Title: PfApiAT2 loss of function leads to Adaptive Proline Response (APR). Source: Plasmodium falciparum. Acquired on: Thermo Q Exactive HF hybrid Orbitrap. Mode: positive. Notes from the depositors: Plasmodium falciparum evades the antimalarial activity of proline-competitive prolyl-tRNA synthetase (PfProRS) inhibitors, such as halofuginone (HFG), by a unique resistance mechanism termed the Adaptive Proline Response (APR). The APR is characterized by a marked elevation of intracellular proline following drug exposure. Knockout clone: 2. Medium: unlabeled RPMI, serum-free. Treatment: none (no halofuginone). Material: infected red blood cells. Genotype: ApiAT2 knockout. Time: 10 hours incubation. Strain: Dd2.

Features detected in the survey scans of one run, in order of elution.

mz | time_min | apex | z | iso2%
118.086 | 11.98 | 1.6e6 | - | -
186.213 | 11.98 | 6.9e5 | - | -
146.159 | 11.98 | 5.1e5 | - | -
214.079 | 11.98 | 4.5e5 | - | -
72.081 | 11.99 | 1.6e6 | 1 | -
214.079 | 12.01 | 4.3e5 | - | -
203.220 | 12.02 | 2.7e5 | - | -
112.112 | 12.04 | 1.4e6 | - | -
125.986 | 12.04 | 1.3e6 | - | -
124.087 | 12.04 | 4.9e5 | - | -
114.092 | 12.04 | 4.7e5 | - | -
187.218 | 12.04 | 3.4e5 | - | -
344.065 | 12.05 | 3.8e5 | - | -
473.119 | 12.06 | 1.4e6 | 1 | -
112.051 | 12.06 | 3.7e5 | - | -
72.081 | 12.07 | 1.7e6 | - | -
118.086 | 12.08 | 1.4e6 | - | -
118.086 | 12.10 | 1.5e6 | - | -
186.214 | 12.11 | 5.7e5 | - | -
124.087 | 12.11 | 5.0e5 | - | -
112.112 | 12.12 | 1.3e6 | - | -
187.218 | 12.13 | 3.1e5 | - | -
216.095 | 12.15 | 2.5e5 | - | -
112.112 | 12.16 | 1.3e6 | - | -
104.107 | 12.17 | 3.0e5 | - | -
186.213 | 12.18 | 5.4e5 | - | -
125.986 | 12.18 | 1.0e6 | - | -
118.065 | 12.18 | 8.4e5 | - | -
112.112 | 12.20 | 1.5e6 | - | -
186.213 | 12.20 | 6.1e5 | - | -
187.218 | 12.20 | 3.0e5 | - | -
72.081 | 12.23 | 1.5e6 | - | -
118.086 | 12.23 | 1.4e6 | - | -
112.112 | 12.23 | 1.2e6 | - | -
146.160 | 12.23 | 3.7e5 | - | -
124.087 | 12.23 | 4.5e5 | - | -
187.218 | 12.24 | 2.8e5 | - | -
72.081 | 12.25 | 1.5e6 | - | -
163.133 | 12.25 | 1.7e6 | - | -
125.986 | 12.26 | 1.1e6 | - | -
186.213 | 12.26 | 5.9e5 | - | -
146.159 | 12.26 | 4.3e5 | - | -
83.060 | 12.26 | 4.0e5 | - | -
72.081 | 12.27 | 1.4e6 | - | -
187.218 | 12.29 | 2.8e5 | - | -
118.086 | 12.31 | 1.4e6 | - | -
187.218 | 12.31 | 2.9e5 | - | -
112.112 | 12.32 | 1.4e6 | - | -
124.087 | 12.32 | 4.1e5 | 1 | -
75.092 | 12.33 | 3.0e5 | - | -
72.081 | 12.33 | 1.5e6 | - | -
125.986 | 12.34 | 1.1e6 | - | -
141.958 | 12.34 | 7.1e5 | - | -
131.118 | 12.34 | 3.1e5 | - | -
118.086 | 12.37 | 1.5e6 | - | -
146.159 | 12.39 | 4.0e5 | - | -
186.214 | 12.40 | 5.1e5 | - | -
187.218 | 12.41 | 2.8e5 | - | -
112.112 | 12.42 | 1.1e6 | - | -
72.081 | 12.43 | 1.6e6 | - | -
186.214 | 12.43 | 5.8e5 | - | -
118.086 | 12.43 | 1.4e6 | - | -
84.960 | 12.44 | 4.7e5 | - | -
216.096 | 12.46 | 2.5e5 | - | -
146.159 | 12.46 | 3.7e5 | - | -
112.112 | 12.47 | 1.1e6 | - | -
187.218 | 12.48 | 2.8e5 | - | -
118.086 | 12.49 | 1.4e6 | - | -
186.213 | 12.49 | 6.0e5 | - | -
215.089 | 12.49 | 3.2e5 | - | -
107.070 | 12.50 | 4.0e5 | - | -
146.159 | 12.50 | 3.8e5 | - | -
72.081 | 12.51 | 1.3e6 | - | -
131.162 | 12.51 | 5.8e5 | - | -
187.218 | 12.51 | 2.7e5 | - | -
118.086 | 12.52 | 1.3e6 | - | -
124.087 | 12.52 | 4.7e5 | - | -
214.100 | 12.52 | 4.0e5 | - | -
118.086 | 12.55 | 1.5e6 | - | -
146.154 | 12.55 | 2.5e5 | - | -
215.089 | 12.57 | 3.0e5 | - | -
112.112 | 12.59 | 1.1e6 | - | -
125.986 | 12.59 | 1.1e6 | - | -
187.218 | 12.59 | 3.1e5 | - | -
186.214 | 12.60 | 5.8e5 | - | -
186.213 | 12.60 | 5.9e5 | - | -
214.079 | 12.60 | 4.3e5 | - | -
112.112 | 12.61 | 1.1e6 | - | -
72.081 | 12.61 | 1.3e6 | - | -
72.081 | 12.63 | 1.3e6 | - | -
124.087 | 12.63 | 4.5e5 | - | -
186.213 | 12.66 | 5.8e5 | - | -
187.218 | 12.66 | 3.2e5 | - | -
118.086 | 12.67 | 1.4e6 | - | -
215.089 | 12.68 | 3.3e5 | - | -
118.087 | 12.68 | 1.2e6 | - | -
125.986 | 12.68 | 1.1e6 | - | -
112.112 | 12.69 | 1.1e6 | - | -
118.065 | 12.70 | 7.0e5 | - | -
216.095 | 12.71 | 2.7e5 | - | -
187.218 | 12.72 | 2.6e5 | - | -
118.087 | 12.73 | 1.2e6 | - | -
84.960 | 12.73 | 4.5e5 | - | -
144.982 | 12.73 | 3.9e5 | - | -
215.089 | 12.76 | 3.1e5 | - | -
125.986 | 12.76 | 1.0e6 | - | -
684.581 | 12.76 | 2.8e5 | - | -
118.086 | 12.78 | 1.2e6 | - | -
124.087 | 12.78 | 3.5e5 | - | -
760.645 | 12.79 | 5.2e5 | - | -
684.480 | 12.79 | 2.5e5 | - | -
72.081 | 12.80 | 1.1e6 | - | -
760.422 | 12.80 | 6.7e5 | - | -
760.199 | 12.80 | 2.8e5 | - | -
118.065 | 12.80 | 7.7e5 | - | -
760.756 | 12.80 | 4.1e5 | - | -
760.867 | 12.80 | 3.5e5 | - | -
760.533 | 12.81 | 6.7e5 | - | -
72.081 | 12.82 | 1.2e6 | - | -
186.213 | 12.83 | 5.8e5 | - | -
760.310 | 12.83 | 4.6e5 | - | -
215.089 | 12.84 | 2.8e5 | - | -
112.112 | 12.85 | 9.6e5 | - | -
146.159 | 12.85 | 3.2e5 | - | -
187.218 | 12.87 | 2.9e5 | - | -
144.982 | 12.87 | 3.4e5 | - | -
118.086 | 12.88 | 1.3e6 | - | -
141.958 | 12.88 | 7.6e5 | - | -
125.986 | 12.88 | 1.1e6 | - | -
104.107 | 12.90 | 6.1e5 | - | -
187.218 | 12.92 | 3.0e5 | - | -
72.081 | 12.93 | 1.2e6 | - | -
163.133 | 12.94 | 1.8e6 | - | -
118.086 | 12.95 | 1.4e6 | - | -
112.112 | 12.95 | 1.1e6 | - | -
186.213 | 12.95 | 6.0e5 | - | -
72.081 | 12.95 | 1.1e6 | - | -
118.086 | 12.97 | 1.3e6 | - | -
125.986 | 12.97 | 1.4e6 | - | -
112.112 | 12.97 | 1.3e6 | - | -
118.065 | 12.97 | 6.4e5 | - | -
149.023 | 12.97 | 5.4e5 | - | -
124.087 | 12.97 | 4.4e5 | - | -
279.158 | 12.97 | 2.9e5 | - | -
72.081 | 13.02 | 1.1e6 | - | -
125.986 | 13.02 | 1.1e6 | 1 | -
72.081 | 13.04 | 1.1e6 | - | -
187.218 | 13.04 | 2.8e5 | - | -
83.060 | 13.05 | 4.0e5 | - | -
141.958 | 13.05 | 9.1e5 | 1 | -
72.081 | 13.06 | 9.3e5 | - | -
118.065 | 13.07 | 6.9e5 | - | -
186.214 | 13.07 | 5.9e5 | - | -
186.213 | 13.07 | 5.9e5 | - | -
187.218 | 13.07 | 2.8e5 | - | -
112.112 | 13.09 | 1.1e6 | - | -
216.094 | 13.09 | 2.5e5 | - | -
215.089 | 13.10 | 2.8e5 | - | -
187.218 | 13.12 | 2.9e5 | - | -
131.163 | 13.13 | 5.0e5 | - | -
72.081 | 13.13 | 1.2e6 | - | -
187.218 | 13.14 | 3.5e5 | - | -
186.213 | 13.16 | 5.7e5 | - | -
146.159 | 13.17 | 3.2e5 | - | -
146.170 | 13.17 | 3.0e5 | - | -
72.081 | 13.18 | 1.1e6 | - | -
141.958 | 13.18 | 8.6e5 | - | -
187.218 | 13.19 | 2.8e5 | - | -
125.986 | 13.19 | 1.2e6 | 1 | -
72.081 | 13.21 | 1.0e6 | - | -
83.060 | 13.21 | 4.0e5 | - | -
125.986 | 13.22 | 9.4e5 | - | -
124.087 | 13.22 | 3.9e5 | 1 | -
215.089 | 13.25 | 3.1e5 | - | -
187.218 | 13.25 | 2.9e5 | - | -
200.201 | 13.27 | 3.1e5 | 1 | -
124.087 | 13.27 | 3.6e5 | - | -
187.218 | 13.27 | 3.1e5 | - | -
72.081 | 13.29 | 1.2e6 | - | -
118.086 | 13.30 | 1.5e6 | - | -
187.218 | 13.31 | 2.8e5 | - | -
186.213 | 13.32 | 6.1e5 | - | -
186.214 | 13.33 | 6.3e5 | - | -
187.218 | 13.34 | 2.9e5 | - | -
279.685 | 13.35 | 1.2e6 | 2 | -
141.958 | 13.35 | 8.7e5 | - | -
216.096 | 13.35 | 2.5e5 | - | -
118.086 | 13.36 | 1.4e6 | - | -
125.986 | 13.38 | 1.1e6 | - | -
118.065 | 13.38 | 7.5e5 | - | -
186.213 | 13.38 | 6.9e5 | - | -
186.228 | 13.38 | 5.2e5 | - | -
124.087 | 13.38 | 3.7e5 | - | -
123.081 | 13.38 | 2.6e5 | - | -
187.218 | 13.39 | 3.0e5 | - | -
216.096 | 13.40 | 2.6e5 | - | -
72.081 | 13.43 | 1.1e6 | - | -
163.133 | 13.43 | 1.9e6 | - | -
125.986 | 13.43 | 1.2e6 | 1 | -
131.162 | 13.43 | 7.9e5 | 1 | -
